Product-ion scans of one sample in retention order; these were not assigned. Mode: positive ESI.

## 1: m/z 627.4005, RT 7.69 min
87.0443/12;
89.0589/26;
109.0988/8;
123.1194/9;
133.0872/25;
171.1208/8;
177.1130/14;
190.1392/7;
221.1402/10;
232.1298/11;
283.2629/10;
309.1934/9;
309.2774/8;
311.2957/224;
312.2964/68;
313.3048/8;
423.3315/7;
439.3553/20;
443.3849/9;
594.4007/8;
609.4396/9;
616.4076/15;
616.9138/11;
623.8876/18;
624.0332/15;
624.3967/31;
624.9219/59;
625.3434/9;
625.4319/76;
627.4005/999

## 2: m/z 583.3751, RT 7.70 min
87.0426/9;
89.0593/38;
95.0865/10;
123.0876/7;
133.0851/48;
134.0872/8;
155.1024/12;
177.1116/27;
195.0989/9;
199.1272/15;
210.1267/8;
221.1375/26;
254.1420/8;
283.2673/8;
298.2796/8;
309.2827/7;
311.2939/299;
312.2979/40;
313.3019/9;
365.2599/8;
441.2712/8;
486.3125/7;
509.3999/7;
529.4255/7;
563.3928/9;
572.3894/19;
572.8755/17;
580.3687/16;
580.8915/28;
581.3694/36;
583.3737/999

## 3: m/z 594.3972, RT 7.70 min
89.0609/174;
99.1174/29;
133.0850/165;
134.0886/37;
137.1348/39;
139.1517/32;
144.0736/48;
177.1143/81;
181.1228/39;
199.1327/45;
210.1180/45;
219.1141/55;
229.1605/28;
232.1290/27;
239.1533/28;
283.2646/51;
298.1737/28;
309.2830/81;
311.2949/999;
312.2972/279;
313.3014/76;
343.2419/43;
503.3084/41;
513.4133/42;
525.2999/31;
561.8470/43;
583.3798/30;
590.8634/37;
591.3702/132;
591.8542/34;
591.9053/45;
592.3268/27;
592.3641/37;
592.4229/27;
594.3958/34

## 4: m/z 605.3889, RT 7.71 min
85.1006/7;
87.0464/11;
89.0620/19;
97.1061/8;
113.1302/6;
133.0864/35;
144.0765/7;
147.1071/7;
177.1140/10;
191.1271/7;
199.1265/7;
221.1397/19;
265.1650/6;
283.2678/14;
309.2821/9;
310.2869/7;
311.2965/197;
312.2957/61;
313.3006/15;
321.2328/7;
421.3448/6;
499.3252/7;
594.3950/8;
601.4260/12;
601.8849/9;
602.3298/6;
602.3870/37;
602.4295/72;
602.9060/45;
603.4156/60;
605.3878/999

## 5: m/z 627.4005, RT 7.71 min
83.0865/10;
89.0584/11;
133.0860/30;
171.1155/9;
177.1135/18;
199.1233/9;
215.1493/12;
232.1301/10;
247.9387/8;
311.2935/175;
312.2998/52;
313.3036/10;
371.2416/8;
425.3766/10;
435.3246/8;
439.3569/23;
607.4333/12;
609.4551/12;
616.4105/26;
622.0171/8;
623.0381/9;
623.8925/14;
624.0406/17;
624.3919/28;
624.4438/10;
624.9286/48;
625.4293/56;
625.7900/9;
627.4000/999

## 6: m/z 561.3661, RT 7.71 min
89.0610/37;
133.0637/7;
133.0875/49;
155.1046/13;
166.0892/7;
177.1094/49;
199.1325/13;
210.1187/7;
221.1346/24;
243.1521/11;
265.1604/8;
267.2737/8;
276.1502/7;
283.2607/8;
311.2944/283;
312.2973/86;
313.2998/7;
353.2304/8;
395.2389/8;
521.3588/7;
550.3754/36;
550.8782/11;
558.1448/7;
558.3489/11;
558.4117/80;
558.6753/10;
558.8787/23;
559.3544/18;
559.4065/50;
561.3619/999

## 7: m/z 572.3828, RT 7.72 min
79.0566/47;
85.0996/49;
89.0615/155;
133.0856/99;
163.1525/63;
181.1920/51;
188.1042/138;
210.1169/55;
231.2204/47;
311.2938/999;
312.3011/279;
313.3061/49;
334.1887/47;
365.2616/86;
368.2300/48;
377.2134/71;
491.4233/56;
552.4482/90;
569.3431/123;
569.3973/459;
569.8890/56;
570.3527/90;
570.4034/223;
570.4871/71

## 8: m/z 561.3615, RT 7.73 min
87.0446/5;
89.0589/26;
113.1321/7;
131.0630/6;
133.0865/33;
146.0901/6;
168.1064/6;
177.1120/19;
188.1039/6;
199.1272/16;
215.1251/6;
219.1225/5;
221.1370/11;
267.2698/6;
283.2650/7;
309.1837/5;
309.2727/10;
310.2080/5;
311.2939/194;
312.2986/62;
343.7538/5;
550.3712/19;
550.8740/9;
557.4083/5;
558.0065/5;
558.3528/12;
558.4061/35;
558.4462/12;
558.8854/31;
559.3501/20;
559.3954/43;
561.3609/999

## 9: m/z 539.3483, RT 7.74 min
83.0853/9;
85.1024/12;
87.0468/13;
89.0610/50;
93.0722/8;
124.0297/15;
124.0800/8;
131.0788/9;
133.0860/10;
144.0799/8;
168.1090/8;
177.1122/28;
203.1308/10;
212.1334/8;
221.1434/23;
225.1117/8;
267.2665/8;
282.1874/9;
298.2796/9;
311.2939/323;
312.2957/45;
370.1566/8;
458.3499/8;
496.3660/10;
528.3660/14;
536.3965/10;
536.8732/13;
537.3647/24;
537.3951/34;
537.8427/10;
539.3469/999

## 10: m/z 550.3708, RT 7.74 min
83.0875/31;
85.1004/30;
89.0599/156;
97.0682/27;
99.1152/33;
108.0852/27;
117.0924/29;
133.0851/86;
135.1177/32;
144.0765/39;
151.0888/30;
166.0878/57;
167.1442/29;
177.1128/37;
183.0992/35;
189.1116/27;
199.1340/32;
203.1545/28;
232.1290/36;
271.1496/37;
283.1794/40;
283.2700/35;
297.2743/37;
309.2786/64;
311.1682/28;
311.2965/999;
312.2950/218;
313.3049/36;
319.1695/27;
360.2335/28;
427.2657/28;
472.3087/35;
547.3530/105;
547.8532/76;
548.3548/57

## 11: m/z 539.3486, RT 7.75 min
83.0859/8;
85.1012/10;
89.0592/19;
95.0869/7;
99.1159/7;
133.0846/41;
143.1054/6;
155.1021/8;
166.0866/7;
175.0979/7;
177.1129/36;
199.1259/7;
210.1138/7;
219.1199/7;
221.1410/7;
227.1716/5;
239.1554/5;
243.1518/7;
265.1671/6;
283.2610/5;
309.2828/6;
311.2945/216;
312.2975/59;
321.2369/6;
396.2162/5;
423.3582/5;
536.3382/17;
536.8810/7;
537.3707/38;
539.3471/999

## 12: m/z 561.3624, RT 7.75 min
89.0578/14;
131.0714/9;
133.0865/36;
177.1122/24;
199.1350/8;
217.1081/8;
226.1901/8;
254.1389/10;
309.2748/7;
311.2937/170;
312.2968/51;
313.2993/11;
316.2914/7;
347.2248/8;
413.3751/7;
415.2639/8;
417.2347/10;
446.3503/7;
473.8101/9;
551.8694/7;
558.3553/12;
558.4157/32;
558.8848/14;
559.3809/38;
561.3613/999

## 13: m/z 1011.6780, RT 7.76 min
215.1264/8;
283.2704/6;
310.2825/5;
311.2954/37;
312.2990/9;
727.4093/10;
1007.6659/20;
1007.7225/16;
1008.6461/24;
1008.7196/13;
1009.5532/6;
1009.6686/22;
1011.6803/999

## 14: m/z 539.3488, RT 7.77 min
89.0643/35;
95.0821/9;
133.0835/27;
147.0835/11;
155.0959/10;
177.1056/25;
199.1308/15;
215.1751/11;
267.2702/10;
283.1772/9;
311.2965/210;
312.2967/35;
327.2110/10;
333.7353/7;
373.2101/8;
422.2561/8;
490.2950/8;
512.0604/9;
521.3906/7;
521.4434/8;
524.4134/9;
525.2969/10;
528.3558/19;
536.3326/15;
537.3753/53;
537.6824/10;
539.3496/999

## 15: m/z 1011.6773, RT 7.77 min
89.0608/6;
227.2051/6;
309.2763/10;
311.2932/23;
312.2946/19;
727.4128/10;
1007.4696/5;
1007.6597/15;
1007.7235/24;
1008.6558/16;
1008.7242/13;
1009.5377/6;
1009.6542/12;
1010.1089/7;
1011.6800/999

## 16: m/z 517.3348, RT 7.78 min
85.0993/10;
89.0622/25;
125.0905/11;
133.0857/27;
136.0766/12;
155.1021/18;
177.1124/20;
210.1178/19;
241.1337/18;
243.1477/9;
254.1451/15;
259.1258/10;
259.1580/9;
267.2391/9;
275.2460/10;
311.2104/9;
311.2953/207;
312.2981/46;
329.2325/11;
343.2305/10;
356.3083/9;
365.1607/13;
377.2227/13;
402.2165/9;
443.3873/10;
497.3725/13;
514.4342/13;
514.8373/12;
515.3369/22;
515.3856/31;
515.4151/21;
517.3347/999

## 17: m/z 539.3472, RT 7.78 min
89.0601/24;
102.0682/10;
133.0871/20;
149.0971/8;
155.1099/16;
177.1230/8;
199.1516/8;
221.1339/12;
229.0947/8;
229.1454/11;
234.0697/9;
237.1405/11;
243.1196/13;
254.1505/8;
283.2631/14;
298.1757/8;
311.2940/171;
312.2933/20;
313.2701/10;
494.4020/8;
496.3742/10;
497.3472/8;
507.2802/9;
512.6545/9;
520.3945/11;
521.4332/9;
528.8618/12;
536.3171/8;
536.3715/9;
536.8704/10;
537.3747/39;
539.3500/999

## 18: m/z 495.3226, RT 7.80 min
79.0549/14;
81.0695/25;
85.1073/15;
89.0376/14;
89.0610/48;
133.0831/72;
142.0891/18;
151.1511/16;
155.0985/15;
177.1112/56;
187.1446/14;
199.1395/14;
203.1218/14;
208.1420/21;
223.1583/17;
240.1741/18;
241.1384/14;
298.2702/15;
307.1911/19;
311.2958/215;
312.3000/83;
351.7029/20;
373.6851/14;
381.2724/14;
427.3570/18;
453.3401/36;
492.3101/16;
493.3493/34;
493.3791/32;
495.3252/999

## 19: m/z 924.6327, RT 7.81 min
639.3580/14;
921.6149/21;
922.5961/15;
924.6332/999

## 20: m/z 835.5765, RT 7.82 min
184.0738/6;
311.2935/13;
312.2982/14;
551.3024/6;
831.5586/6;
831.6227/6;
832.5529/8;
832.6307/7;
833.5685/12;
835.5761/999

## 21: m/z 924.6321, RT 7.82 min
313.2999/12;
639.3590/24;
921.6117/17;
922.6226/11;
924.6301/999

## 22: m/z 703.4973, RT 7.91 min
419.2250/7;
703.4969/999

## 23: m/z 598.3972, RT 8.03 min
85.1016/8;
89.0618/21;
125.0901/8;
133.0853/18;
151.1071/9;
155.1047/11;
173.0750/8;
177.1114/20;
199.1258/19;
210.1127/27;
221.1363/21;
239.1638/13;
241.1364/8;
253.2906/11;
261.2198/8;
293.1786/9;
295.1761/8;
311.2910/8;
313.2709/9;
323.2426/10;
339.3261/8;
340.3363/8;
385.3730/9;
413.2723/10;
461.2599/16;
472.2919/12;
565.4088/8;
587.3566/8;
587.4069/13;
591.1832/8;
595.3293/10;
595.4052/18;
595.9217/44;
596.4171/42;
596.7041/9;
598.3987/999

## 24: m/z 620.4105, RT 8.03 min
133.0860/22;
204.9740/32;
225.9330/22;
243.1585/23;
245.9348/53;
247.9305/28;
267.9408/46;
269.9342/23;
274.9350/31;
287.9458/34;
289.9381/40;
290.9258/45;
329.9580/36;
331.9584/40;
334.9389/26;
337.3116/25;
351.9565/53;
353.9557/32;
373.9632/38;
391.9760/27;
393.9692/69;
413.9802/40;
415.9666/31;
455.9865/70;
475.9947/46;
477.9905/61;
494.0017/22;
540.0040/186;
558.0162/65;
609.4125/40;
609.9199/31;
616.4453/42;
617.4496/158;
617.9350/40;
618.4368/71;
620.4106/999

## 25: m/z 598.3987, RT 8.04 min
85.1025/12;
89.0626/20;
99.0869/8;
124.1024/10;
125.1317/11;
133.0834/12;
137.1334/10;
166.0886/12;
177.1126/29;
199.1270/14;
221.1371/10;
283.1326/11;
312.2966/12;
313.2751/12;
402.2989/10;
461.2626/11;
578.5165/11;
579.4431/10;
580.4432/14;
585.7407/10;
587.3947/17;
587.9086/15;
595.4016/33;
595.9190/25;
596.3289/9;
596.4165/31;
596.8969/17;
598.3986/999

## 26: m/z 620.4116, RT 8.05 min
204.9743/43;
212.9104/91;
227.9258/74;
243.9398/74;
245.9373/145;
246.9185/58;
247.9301/83;
254.9274/40;
266.9243/34;
267.9377/58;
269.9355/87;
272.9388/59;
274.9305/38;
287.9475/60;
288.9307/35;
289.9446/70;
290.9243/45;
292.9256/32;
307.9504/41;
316.9485/39;
331.9508/73;
337.3158/36;
349.9623/59;
351.9598/110;
393.9704/95;
413.9749/66;
455.9898/76;
475.9971/146;
477.9870/111;
540.0123/286;
541.0103/36;
558.0159/107;
617.4479/97;
617.9274/67;
618.4179/68;
620.4117/999

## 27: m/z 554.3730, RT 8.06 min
87.0466/14;
89.0604/45;
90.0657/9;
111.1226/9;
117.0921/10;
133.0858/45;
155.1041/18;
166.0911/22;
177.1105/12;
199.1214/16;
232.1315/12;
254.1435/10;
255.2113/10;
311.2925/15;
333.1897/20;
339.3213/16;
349.1955/9;
377.2112/12;
395.2150/11;
397.2848/9;
417.2541/28;
417.7438/13;
441.3218/9;
503.3241/11;
522.3701/10;
543.3853/26;
543.8833/34;
551.3264/10;
551.3936/43;
551.8943/20;
552.3289/14;
552.3928/45;
552.6829/9;
554.3732/999

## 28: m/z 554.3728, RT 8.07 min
85.1047/12;
89.0587/24;
133.0881/32;
155.1003/17;
177.1074/17;
187.1346/10;
188.1036/20;
221.1364/18;
223.1906/11;
232.1294/15;
243.1504/20;
298.1676/14;
311.2874/11;
312.2464/9;
314.2415/11;
339.3280/13;
341.3395/10;
399.3015/10;
428.7472/10;
509.3087/10;
517.0774/9;
537.4130/12;
543.3898/11;
543.8826/14;
551.3901/50;
551.8932/25;
552.3956/56;
552.8614/13;
554.3729/999

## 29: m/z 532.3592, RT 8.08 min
83.0890/16;
85.0995/9;
89.0581/23;
133.0827/17;
144.0763/10;
166.0890/14;
177.1104/29;
188.1046/16;
204.1205/9;
219.1221/9;
228.1392/9;
232.1312/9;
245.1426/11;
254.1402/15;
312.2944/9;
337.3089/32;
377.2045/9;
395.2261/26;
419.2317/11;
420.8028/9;
439.9062/15;
481.2711/11;
491.4285/9;
521.3671/11;
521.8777/17;
529.3524/20;
529.4025/23;
529.8854/15;
530.3851/32;
530.4241/11;
530.6641/12;
530.8379/8;
532.3593/999

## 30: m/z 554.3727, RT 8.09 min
85.1020/14;
89.0610/16;
93.0703/12;
133.0878/24;
155.1086/14;
166.0855/13;
170.1315/17;
177.1185/17;
185.0046/12;
201.1138/12;
242.1404/12;
250.1490/13;
253.2915/14;
267.1345/14;
303.2610/16;
358.2686/12;
411.3655/14;
417.2381/26;
428.2650/13;
464.4197/15;
525.2844/19;
533.3706/19;
538.4350/16;
543.3776/24;
543.8829/61;
544.3833/20;
551.3875/33;
551.8541/15;
551.8962/30;
552.3809/60;
552.6685/16;
554.3729/999
